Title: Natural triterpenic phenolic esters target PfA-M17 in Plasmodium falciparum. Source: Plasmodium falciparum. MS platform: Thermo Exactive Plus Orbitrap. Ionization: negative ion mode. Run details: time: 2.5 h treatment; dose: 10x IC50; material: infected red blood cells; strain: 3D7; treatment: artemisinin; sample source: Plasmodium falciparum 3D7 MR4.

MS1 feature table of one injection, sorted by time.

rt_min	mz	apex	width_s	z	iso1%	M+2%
20.28	371.254	3.4e6	7	-	-	-
20.28	349.248	3.4e6	7	1	22	-
20.28	387.285	2.2e6	8	1	22	-
20.28	326.224	1.7e6	3	-	-	-
20.28	469.326	1.5e6	13	1	25	-
20.28	267.207	9.6e5	10	-	-	-
20.28	470.394	7.7e5	7	-	-	-
20.28	526.384	4.2e5	5	-	-	-
20.28	555.472	3.9e5	3	-	-	-
20.29	452.373	1.2e6	4	-	-	-
20.29	386.301	1.1e6	8	-	-	-
20.29	439.272	1.0e6	5	1	30	33
20.29	272.222	8.6e5	5	-	-	-
20.29	401.264	8.5e5	6	-	-	-
20.29	580.431	7.2e5	7	-	-	-
20.29	495.378	6.1e5	6	-	-	-
20.29	347.209	5.7e5	4	-	-	-
20.29	335.241	5.1e5	12	-	-	-
20.29	381.238	4.2e5	6	-	-	-
20.29	462.357	4.0e5	2	-	-	-
20.29	375.258	3.9e5	3	-	-	-
20.29	313.249	1.9e6	6	1	16	-
20.29	373.261	1.4e6	5	-	-	-
20.29	485.394	6.5e5	4	-	-	-
20.29	429.323	6.0e5	6	-	-	-
20.29	349.225	5.3e5	5	-	-	-
20.30	410.301	9.4e5	7	-	-	-
20.30	407.267	5.0e5	7	-	-	-
20.30	277.180	4.8e5	7	-	-	-
20.31	370.261	3.6e6	5	1	22	43
20.31	452.342	5.1e5	6	-	-	-
20.32	334.285	3.0e6	6	1	22	-
20.32	326.305	2.8e6	44	-	-	-
20.32	450.345	1.7e6	7	-	-	-
20.32	263.164	1.0e6	11	-	-	-
20.32	383.327	6.9e5	6	-	-	-
20.32	443.384	6.9e5	12	-	-	-
20.32	269.211	6.2e5	6	-	-	-
20.32	385.342	6.0e5	9	-	-	-
20.32	416.300	5.6e5	6	-	-	-
20.33	619.434	2.1e6	4	1	34	-
20.33	474.389	1.9e6	7	1	23	-
20.33	298.238	1.3e6	8	-	-	-
20.33	433.246	1.1e6	6	1	25	31
20.34	416.264	1.7e6	12	1	23	-
20.34	320.306	7.4e5	7	-	-	-
20.34	600.439	5.6e5	3	-	-	-
20.34	380.327	5.1e5	13	-	-	-
20.34	680.522	4.1e5	5	-	-	-
20.35	333.230	4.0e6	5	-	-	-
20.35	423.285	1.5e6	13	1	23	-
20.35	335.227	1.4e6	5	1	19	-
20.35	466.363	1.2e6	5	1	30	-
20.35	266.147	4.8e5	4	-	-	-
20.35	563.407	3.7e5	3	-	-	-
20.36	368.198	6.7e5	5	-	-	-
20.36	420.274	4.1e5	6	-	-	-
20.37	340.212	2.7e6	12	1	21	-
20.37	461.301	1.5e6	10	1	33	16
20.37	341.280	1.0e6	7	1	21	-
20.37	317.249	5.2e5	10	-	-	-
20.37	370.270	3.9e5	4	-	-	-
20.38	375.241	1.5e6	6	1	17	30
20.39	308.222	1.9e6	6	1	19	-
20.39	465.295	1.5e6	6	1	29	-
20.39	279.243	1.1e6	4	-	-	-
20.39	331.259	6.0e5	5	-	-	-
20.40	437.337	1.9e6	6	1	26	-
20.40	568.540	1.2e6	11	1	37	-
20.40	364.259	9.3e5	4	-	-	-
20.40	442.327	5.3e5	13	-	-	-
20.40	436.269	5.3e5	7	-	-	-
20.40	381.311	5.0e5	8	-	-	-
20.40	265.180	4.8e5	4	-	-	-
20.41	355.295	1.7e6	7	1	19	-
20.41	447.334	1.1e6	6	1	25	30
20.41	297.152	8.0e5	7	-	-	-
20.41	254.248	7.9e5	5	-	-	-
20.41	400.269	6.0e5	11	-	-	-
20.42	377.293	4.4e5	7	-	-	-
20.42	251.164	3.8e5	4	-	-	-
20.44	343.295	3.0e6	6	1	20	-
20.44	289.155	4.4e5	5	-	-	-
20.44	341.316	3.9e5	8	-	-	-
20.45	404.219	7.8e5	5	-	-	-
20.45	496.410	4.5e5	8	-	-	-
20.45	410.374	3.9e5	6	-	-	-
20.47	407.290	2.8e6	6	1	25	-
20.47	250.180	1.3e6	11	1	15	-
20.47	373.261	1.3e6	5	1	19	32
20.47	389.244	4.8e5	6	-	-	-
20.47	475.316	4.5e5	13	-	-	-
20.47	348.264	4.5e5	10	-	-	-
20.48	425.337	4.2e6	5	1	27	-
20.48	439.352	1.5e6	8	1	24	-
20.48	393.347	1.3e6	5	1	31	-
20.48	256.191	1.2e6	5	-	-	-
20.48	337.285	1.1e6	6	1	24	-
20.48	467.311	1.1e6	7	1	30	-
20.48	372.274	1.0e6	12	1	23	-
20.48	366.264	9.0e5	15	1	21	-
20.48	537.389	7.6e5	8	-	-	-
20.48	427.235	6.6e5	4	-	-	-
20.48	280.227	5.3e5	4	-	-	-
20.48	295.238	4.5e5	6	-	-	-
20.48	443.267	4.5e5	7	-	-	-
20.48	271.227	4.3e5	6	-	-	-
20.48	375.277	4.0e5	29	-	-	-
20.49	414.296	2.7e6	6	1	22	-
20.49	455.420	2.5e6	9	1	31	-
20.49	428.264	7.8e5	8	1	25	-
20.49	320.199	7.4e5	5	-	-	-
20.50	401.256	1.3e6	6	1	20	33
20.50	371.326	9.5e5	4	1	25	-
20.50	323.233	8.4e5	6	-	-	-
20.50	305.175	5.3e5	4	-	-	-
20.50	414.248	4.2e5	7	-	-	-
20.50	526.384	4.0e5	11	-	-	-
20.50	428.319	4.0e5	35	-	-	-
20.51	363.264	1.1e6	15	1	23	-
20.51	403.272	7.0e5	13	-	-	-
20.51	486.390	4.4e5	6	-	-	-
20.51	447.322	4.3e5	10	-	-	-
20.51	387.249	4.1e5	4	-	-	-
20.52	269.222	2.7e6	8	1	16	-
20.52	405.251	1.5e6	12	1	15	35
20.52	262.180	1.4e6	5	1	17	-
20.52	479.311	8.0e5	52	1	38	-
20.52	346.238	7.1e5	5	-	-	-
20.52	535.373	6.6e5	6	1	25	-
20.52	447.306	5.5e5	7	-	-	-
20.52	439.272	4.5e5	5	-	-	-
20.52	494.395	4.1e5	10	-	-	-
20.53	480.343	3.9e5	26	-	-	-
20.55	300.217	1.8e6	6	1	17	-
20.55	322.238	1.3e6	11	1	20	-
20.55	389.280	1.1e6	8	1	32	-
20.56	477.332	8.1e5	8	1	31	-
20.57	346.258	3.7e6	6	1	19	-
20.57	416.264	1.5e6	8	1	24	-
20.57	446.272	1.1e6	5	-	-	-
20.57	265.227	5.2e5	6	-	-	-
20.57	710.530	4.2e5	6	-	-	-
20.58	454.327	8.8e5	8	1	29	-
20.58	333.239	6.1e5	4	-	-	-
20.58	491.347	5.8e5	15	1	34	-
20.58	445.276	5.4e5	5	-	-	-
20.58	708.514	4.5e5	4	-	-	-
20.58	778.556	4.0e5	4	-	-	-
20.59	402.284	5.0e5	10	-	-	-
20.59	353.316	4.7e5	6	-	-	-
20.59	523.373	4.0e6	5	1	32	-
20.59	392.243	8.9e5	6	1	27	-
20.59	454.335	5.9e5	13	-	-	-
20.59	461.322	5.6e5	5	-	-	-
20.60	481.399	1.4e6	20	1	30	-
20.60	694.535	6.7e5	4	1	44	-
20.60	316.248	5.3e5	5	-	-	-
20.60	261.196	4.0e5	5	-	-	-
20.61	383.290	2.4e6	15	1	23	-
20.61	370.258	2.4e6	5	1	22	-
20.61	309.173	1.3e6	4	-	-	-
20.61	331.238	6.9e5	6	-	-	-
20.61	327.264	5.9e5	6	-	-	-
20.61	580.431	4.9e5	5	-	-	-
20.62	389.256	3.3e6	4	1	16	34
20.62	449.301	2.0e6	5	1	31	-
20.62	252.159	1.8e6	4	1	14	-
20.62	411.358	1.7e6	7	1	28	-
20.62	476.384	1.1e6	5	1	31	-
20.62	403.236	1.1e6	6	1	19	31
20.62	430.363	1.1e6	7	1	27	-
20.62	459.298	1.0e6	14	1	25	26
20.62	440.311	8.7e5	5	-	-	-
20.62	481.363	7.2e5	8	1	27	-
20.62	498.426	7.0e5	26	1	27	-
20.62	333.254	6.7e5	17	-	-	-
20.62	511.373	6.0e5	16	-	-	-
20.62	447.358	5.4e5	13	-	-	-
20.62	363.241	4.4e5	5	-	-	-
20.62	473.321	3.9e5	26	-	-	-
20.62	538.420	3.9e5	6	-	-	-
20.63	440.319	7.5e5	23	-	-	-
20.63	443.311	7.0e5	50	-	-	-
20.63	479.347	4.2e5	45	-	-	-
20.63	485.277	3.9e5	4	-	-	-
20.64	385.342	3.9e6	5	1	23	-
20.64	348.253	3.0e6	6	1	22	-
20.64	307.238	1.5e6	6	1	19	-
20.64	321.254	8.6e5	6	-	-	-
20.64	417.321	4.4e5	13	-	-	-
20.65	361.262	3.0e6	5	1	19	31
20.65	388.225	1.2e6	5	1	25	36
20.65	440.300	7.9e5	6	-	-	-
20.66	413.336	7.6e5	6	-	-	-
20.66	725.577	5.4e5	4	1	43	-
20.66	452.342	4.0e5	6	-	-	-
20.67	390.264	1.8e6	4	1	21	-
20.67	724.545	7.9e5	4	1	39	-
20.67	279.162	4.9e5	4	-	-	-
20.67	388.248	4.6e5	4	-	-	-
20.67	741.572	4.5e5	4	-	-	-
20.67	362.245	3.9e5	6	-	-	-
20.68	474.389	1.5e6	7	1	31	-
20.68	450.345	1.3e6	7	-	-	-
20.68	424.342	6.9e5	8	-	-	-
20.68	743.588	6.0e5	4	1	49	-
20.68	414.368	5.8e5	7	-	-	-
20.68	786.666	4.0e5	3	-	-	-
20.69	414.332	4.1e6	5	1	23	-
20.69	433.307	2.9e6	5	1	23	-
20.69	354.311	2.1e6	5	1	20	-
20.69	258.206	1.5e6	5	1	16	-
20.69	390.288	1.2e6	6	-	-	-
20.69	445.306	1.2e6	10	1	31	-
20.69	477.314	1.1e6	5	1	22	-
20.69	407.267	8.3e5	13	-	-	-
20.69	432.311	6.7e5	4	-	-	-
20.69	476.318	6.0e5	5	-	-	-
20.69	392.285	4.2e5	4	-	-	-
20.69	420.293	4.2e5	25	-	-	-
20.69	377.264	3.9e5	5	-	-	-
20.69	251.248	3.8e5	4	-	-	-
20.71	452.384	1.4e6	7	1	26	-
20.72	341.280	3.3e6	7	1	20	-
20.72	419.290	1.6e6	40	-	-	-
20.72	415.352	9.1e5	16	1	30	-
20.72	277.180	4.0e5	6	-	-	-
20.72	742.556	3.9e5	3	-	-	-
20.73	357.238	2.5e6	5	1	19	-
20.73	379.259	1.5e6	6	1	23	-
20.73	451.353	1.5e6	8	1	28	-
20.73	311.168	1.5e6	8	1	17	-
20.73	439.280	1.1e6	6	1	23	-
20.73	400.325	9.6e5	16	-	-	-
20.73	374.305	6.7e5	10	1	24	-
20.73	360.274	4.0e5	7	-	-	-
20.74	655.488	7.8e5	4	1	40	-
20.74	406.235	7.1e5	5	-	-	-
20.74	626.509	7.1e5	4	1	42	-
20.74	457.399	6.6e5	10	-	-	-
20.74	654.504	5.6e5	7	-	-	-
20.74	656.520	5.2e5	4	-	-	-
20.74	699.597	4.3e5	4	-	-	-
20.74	390.246	1.8e6	4	-	-	-
20.74	389.250	8.3e5	5	-	-	-
20.74	470.358	4.7e5	12	-	-	-
20.75	346.239	2.2e6	4	1	16	-
20.75	466.363	8.3e5	6	1	31	-
20.75	569.452	5.4e5	4	-	-	-
20.75	345.243	5.1e5	4	-	-	-
20.75	638.509	4.7e5	8	-	-	-
20.75	424.306	4.3e5	11	-	-	-
20.76	353.199	7.0e5	5	-	-	-
20.76	622.514	4.1e5	6	-	-	-
20.77	485.277	6.9e5	4	-	-	-
20.77	412.288	5.9e5	14	-	-	-
20.78	449.301	3.3e6	6	1	27	-
20.78	293.186	6.9e5	5	-	-	-
20.79	397.306	3.7e6	12	1	25	-
20.79	403.295	1.8e6	9	1	25	-
20.79	269.222	1.6e6	5	1	17	-
20.79	373.261	1.4e6	7	1	19	29
20.79	568.467	1.3e6	4	1	36	-
20.79	379.295	9.1e5	20	-	-	-
20.79	324.253	8.6e5	7	-	-	-
20.79	430.327	6.1e5	20	-	-	-
20.79	310.238	5.5e5	6	-	-	-
20.79	653.520	4.0e5	13	-	-	-
20.80	380.279	9.3e5	9	-	-	-
20.80	373.306	6.8e5	5	-	-	-
20.80	285.253	6.1e5	5	-	-	-
20.80	321.230	4.3e5	4	-	-	-
20.80	625.525	4.2e5	4	-	-	-
20.80	707.567	3.7e5	4	-	-	-
20.81	569.499	1.0e6	4	1	39	-
20.81	637.525	6.2e5	5	1	40	-
20.81	527.460	4.4e5	12	-	-	-
20.82	567.483	3.2e6	4	1	34	-
20.82	389.262	1.4e6	4	-	-	-
20.82	344.259	1.2e6	5	1	31	-
20.82	413.373	1.1e6	10	1	29	-
20.82	319.214	9.9e5	5	-	-	-
20.82	621.530	6.2e5	4	1	41	-
20.82	510.389	4.5e5	9	-	-	-
20.82	512.405	4.4e5	7	-	-	-
20.82	611.509	4.2e5	4	-	-	-
20.82	448.306	4.1e5	10	-	-	-
20.82	566.451	4.1e5	10	-	-	-
20.82	356.235	3.9e5	5	-	-	-
20.83	481.327	2.6e6	6	1	27	-
20.83	387.285	2.1e6	7	1	19	-
20.83	336.253	1.7e6	7	-	-	-
20.83	392.243	1.3e6	4	1	20	-
20.83	414.285	1.1e6	8	1	22	-
20.83	705.551	1.1e6	4	1	40	-
20.83	457.282	8.6e5	6	1	25	32
20.83	363.241	8.0e5	6	-	-	-
20.83	388.266	6.9e5	4	-	-	-
20.83	583.478	5.0e5	4	-	-	-
20.83	335.210	4.9e5	7	-	-	-
20.83	320.258	4.8e5	6	-	-	-
20.84	652.536	1.5e6	4	1	41	12
20.84	526.457	1.5e6	12	-	-	-
20.84	327.264	7.8e5	14	-	-	-
20.84	677.592	5.4e5	4	1	42	-
20.84	397.225	4.4e5	4	-	-	-
20.85	334.238	3.0e6	6	1	22	-
20.85	337.285	2.3e6	11	1	21	-
20.85	691.572	4.1e5	7	-	-	-
20.85	454.353	3.8e5	8	-	-	-
20.86	445.306	1.6e6	6	1	28	-
20.86	455.347	1.4e6	12	1	25	16
20.87	404.267	2.1e6	5	1	20	28
20.87	484.410	1.9e6	8	1	30	-
20.87	451.316	1.7e6	15	1	24	-
20.87	393.347	1.4e6	7	1	28	-
20.87	369.311	1.2e6	10	1	22	-
20.87	456.343	9.1e5	6	1	24	-
20.87	429.323	6.6e5	7	-	-	-
20.87	493.363	6.4e5	21	-	-	-
20.87	458.314	5.9e5	9	-	-	-
20.87	438.332	5.6e5	7	-	-	-
20.87	405.288	5.1e5	11	-	-	-
20.87	306.243	4.9e5	6	-	-	-
20.87	723.561	3.8e5	4	-	-	-
20.88	391.272	1.0e6	8	-	-	-
20.88	471.342	6.4e5	14	1	26	-
20.88	431.303	5.9e5	11	-	-	-
20.88	460.366	5.1e5	7	-	-	-
20.88	355.295	2.0e6	15	1	21	-
20.88	424.390	4.6e5	7	-	-	-
20.88	391.295	4.4e5	28	-	-	-
20.89	453.332	3.5e6	7	1	25	-
20.89	407.327	3.3e6	8	1	26	-
20.89	433.306	2.3e6	6	1	20	-
20.89	482.358	1.0e6	8	1	29	-
20.89	323.269	8.3e5	6	-	-	-
20.89	422.338	6.6e5	8	-	-	-
20.90	447.306	1.5e6	6	-	-	-
20.90	283.274	9.6e5	6	1	19	-
20.90	250.144	6.7e5	5	-	-	-
20.91	342.264	2.5e6	6	1	20	-
20.91	443.303	2.4e6	7	1	28	30
20.91	634.478	4.6e5	6	1	39	-
20.92	429.331	2.5e6	6	1	25	-
20.92	377.280	1.6e6	7	1	24	-
20.92	332.222	8.4e5	11	-	-	-
20.92	263.212	5.7e5	6	-	-	-
20.92	445.291	5.0e5	6	-	-	-
20.93	443.384	2.2e6	5	1	26	-
20.93	373.269	1.0e6	5	1	16	-
20.93	421.379	8.3e5	15	-	-	-
20.93	295.238	4.3e5	6	-	-	-
20.93	497.358	3.8e5	38	-	-	-
20.94	430.279	3.8e6	5	1	27	-
20.94	788.541	8.4e5	75	1	45	-
20.94	381.311	6.4e5	21	1	26	-
20.94	362.269	4.3e5	7	-	-	-
20.94	391.254	4.0e5	5	-	-	-
20.95	435.285	1.6e6	5	1	26	43
20.95	764.520	1.1e6	75	1	48	-
20.95	417.288	6.5e5	9	-	-	-
20.95	305.211	5.5e5	8	-	-	-
20.95	382.295	5.4e5	11	-	-	-
20.95	471.261	3.9e5	5	-	-	-
20.97	455.384	8.7e5	8	1	26	-
20.97	262.180	7.5e5	6	-	-	-
20.97	330.219	5.6e5	6	-	-	-
20.97	353.316	4.6e5	6	-	-	-
20.97	267.196	4.0e5	9	-	-	-
20.98	343.259	2.4e6	6	1	18	-
20.98	483.378	1.8e6	5	1	28	-
20.98	376.261	1.7e6	5	1	23	-
20.98	461.322	8.8e5	7	-	-	-
20.98	294.243	5.7e5	7	-	-	-
20.98	459.334	5.6e5	5	-	-	-
20.98	429.368	5.5e5	6	-	-	-
20.98	436.317	4.4e5	7	-	-	-
20.99	447.334	1.7e6	6	1	28	29
20.99	499.374	1.2e6	6	1	29	-
20.99	512.441	9.1e5	17	1	32	-
20.99	477.368	5.9e5	15	-	-	-
21.00	475.329	6.9e5	5	-	-	-
21.00	390.288	6.9e5	5	-	-	-
21.01	344.279	4.9e5	5	-	-	-
21.01	417.295	3.7e5	8	-	-	-
21.02	414.332	7.2e5	7	1	23	-
21.02	252.232	4.3e5	5	-	-	-
21.02	297.253	4.2e5	9	-	-	-
21.04	325.183	1.3e6	7	1	20	-
21.04	334.285	1.1e6	7	1	22	-
21.04	405.311	9.2e5	8	1	25	-
21.04	472.329	6.1e5	7	-	-	-
21.04	441.287	5.3e5	7	-	-	-
21.04	436.353	4.0e5	8	-	-	-
21.04	325.285	3.9e5	10	-	-	-
21.04	496.374	8.0e5	7	1	31	-
21.04	596.571	6.4e5	8	1	37	-
21.05	334.239	1.1e6	5	1	16	-
